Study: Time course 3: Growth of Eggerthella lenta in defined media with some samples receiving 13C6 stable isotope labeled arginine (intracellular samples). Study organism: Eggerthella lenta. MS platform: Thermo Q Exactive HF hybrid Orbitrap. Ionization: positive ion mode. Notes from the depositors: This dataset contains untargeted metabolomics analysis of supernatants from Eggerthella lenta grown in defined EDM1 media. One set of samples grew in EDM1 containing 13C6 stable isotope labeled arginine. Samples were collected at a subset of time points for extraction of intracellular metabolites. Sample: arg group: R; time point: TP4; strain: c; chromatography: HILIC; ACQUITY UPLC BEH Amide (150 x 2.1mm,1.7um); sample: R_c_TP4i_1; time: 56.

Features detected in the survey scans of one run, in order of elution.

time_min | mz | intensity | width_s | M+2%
3.35 | 198.177 | 2.7e5 | 17 | -
3.35 | 214.035 | 1.8e5 | 6 | -
3.35 | 482.861 | 1.3e5 | 7 | 24
3.35 | 235.010 | 9.6e4 | 7 | -
3.35 | 336.930 | 8.0e4 | 7 | -
3.35 | 213.208 | 7.1e4 | 11 | -
3.35 | 234.115 | 5.4e4 | 5 | -
3.35 | 193.143 | 4.2e4 | 7 | -
3.35 | 577.806 | 4.2e4 | 5 | -
3.35 | 146.097 | 4.2e4 | 30 | -
3.35 | 212.165 | 4.1e4 | 7 | -
3.35 | 198.236 | 3.9e4 | 14 | -
3.35 | 312.166 | 3.9e4 | 4 | -
3.35 | 178.035 | 3.7e4 | 10 | -
3.35 | 182.022 | 3.3e4 | 7 | -
3.35 | 182.942 | 3.3e4 | 6 | -
3.35 | 225.205 | 3.3e4 | 8 | -
3.35 | 404.301 | 3.2e4 | 3 | -
3.35 | 213.968 | 3.7e4 | 8 | -
3.35 | 214.203 | 3.1e4 | 5 | -
3.36 | 197.168 | 1.2e5 | 21 | -
3.36 | 99.014 | 6.2e4 | 3 | -
3.36 | 232.027 | 4.2e4 | 5 | -
3.36 | 100.039 | 3.1e4 | 8 | -
3.37 | 158.035 | 4.0e4 | 5 | -
3.37 | 375.962 | 3.7e4 | 6 | -
3.39 | 196.121 | 6.2e4 | 5 | -
3.39 | 379.957 | 6.0e4 | 7 | -
3.39 | 208.170 | 5.5e4 | 158 | -
3.39 | 214.127 | 4.6e4 | 5 | -
3.41 | 337.121 | 3.8e4 | 3 | -
3.42 | 142.004 | 1.5e5 | 17 | -
3.42 | 183.985 | 9.0e4 | 8 | -
3.42 | 99.969 | 5.0e4 | 4 | -
3.42 | 407.823 | 4.8e4 | 6 | -
3.42 | 141.969 | 4.6e4 | 6 | -
3.42 | 215.109 | 4.0e4 | 7 | -
3.42 | 140.127 | 3.8e4 | 28 | -
3.42 | 154.098 | 3.4e4 | 15 | -
3.42 | 154.134 | 3.2e4 | 9 | -
3.43 | 141.953 | 2.0e5 | 39 | -
3.43 | 233.122 | 5.5e4 | 58 | -
3.43 | 97.965 | 4.7e4 | 3 | -
3.43 | 141.953 | 1.7e5 | 5 | -
3.43 | 196.943 | 4.2e4 | 11 | -
3.43 | 137.108 | 4.1e4 | 11 | -
3.44 | 273.253 | 3.1e4 | 5 | -
3.45 | 200.074 | 4.2e4 | 12 | -
3.45 | 171.113 | 4.1e4 | 6 | -
3.45 | 149.092 | 3.2e4 | 5 | -
3.46 | 215.104 | 8.5e4 | 6 | -
3.46 | 89.079 | 4.4e4 | 11 | -
3.47 | 214.119 | 8.2e4 | 12 | -
3.49 | 342.264 | 1.9e5 | 9 | -
3.49 | 599.390 | 5.1e4 | 5 | -
3.49 | 219.048 | 4.9e4 | 116 | -
3.49 | 246.243 | 4.5e4 | 14 | -
3.49 | 184.540 | 4.4e4 | 7 | -
3.49 | 438.379 | 4.3e4 | 26 | -
3.49 | 464.723 | 4.2e4 | 28 | -
3.49 | 181.133 | 4.0e4 | 13 | -
3.49 | 183.003 | 3.5e4 | 8 | -
3.49 | 312.165 | 3.5e4 | 8 | -
3.50 | 300.199 | 2.4e5 | 7 | -
3.50 | 99.014 | 4.8e4 | 7 | -
3.50 | 84.045 | 4.7e4 | 37 | -
3.50 | 434.822 | 3.6e4 | 14 | -
3.50 | 77.999 | 3.6e4 | 2 | -
3.50 | 193.106 | 3.4e4 | 6 | -
3.50 | 536.165 | 3.3e4 | 6 | -
3.50 | 238.123 | 2.5e5 | 8 | -
3.50 | 99.948 | 4.3e4 | 39 | -
3.50 | 117.110 | 3.3e4 | 38 | -
3.50 | 462.147 | 3.3e4 | 26 | -
3.51 | 214.972 | 1.6e5 | 11 | -
3.51 | 215.105 | 1.0e5 | 5 | -
3.51 | 214.127 | 6.3e4 | 13 | -
3.51 | 232.114 | 4.4e4 | 3 | -
3.51 | 176.960 | 3.9e4 | 26 | -
3.51 | 215.151 | 3.4e4 | 6 | -
3.51 | 371.316 | 3.3e4 | 24 | -
3.52 | 197.169 | 6.7e4 | 5 | -
3.52 | 182.998 | 6.3e4 | 8 | -
3.52 | 74.109 | 4.7e4 | 22 | -
3.52 | 432.823 | 3.4e4 | 19 | -
3.52 | 304.902 | 3.1e4 | 6 | -
3.53 | 141.989 | 6.1e4 | 10 | -
3.53 | 141.971 | 4.6e4 | 13 | -
3.53 | 109.023 | 4.0e4 | 34 | -
3.53 | 227.220 | 3.9e4 | 16 | -
3.53 | 80.050 | 3.1e4 | 8 | -
3.54 | 142.004 | 1.4e5 | 10 | -
3.54 | 258.886 | 3.8e4 | 20 | -
3.54 | 197.980 | 3.3e4 | 8 | -
3.55 | 196.187 | 6.8e4 | 13 | -
3.55 | 99.014 | 5.6e4 | 3 | -
3.55 | 147.978 | 3.5e4 | 14 | -
3.57 | 179.064 | 4.2e4 | 38 | -
3.58 | 215.104 | 9.0e4 | 12 | -
3.58 | 214.060 | 8.0e4 | 20 | -
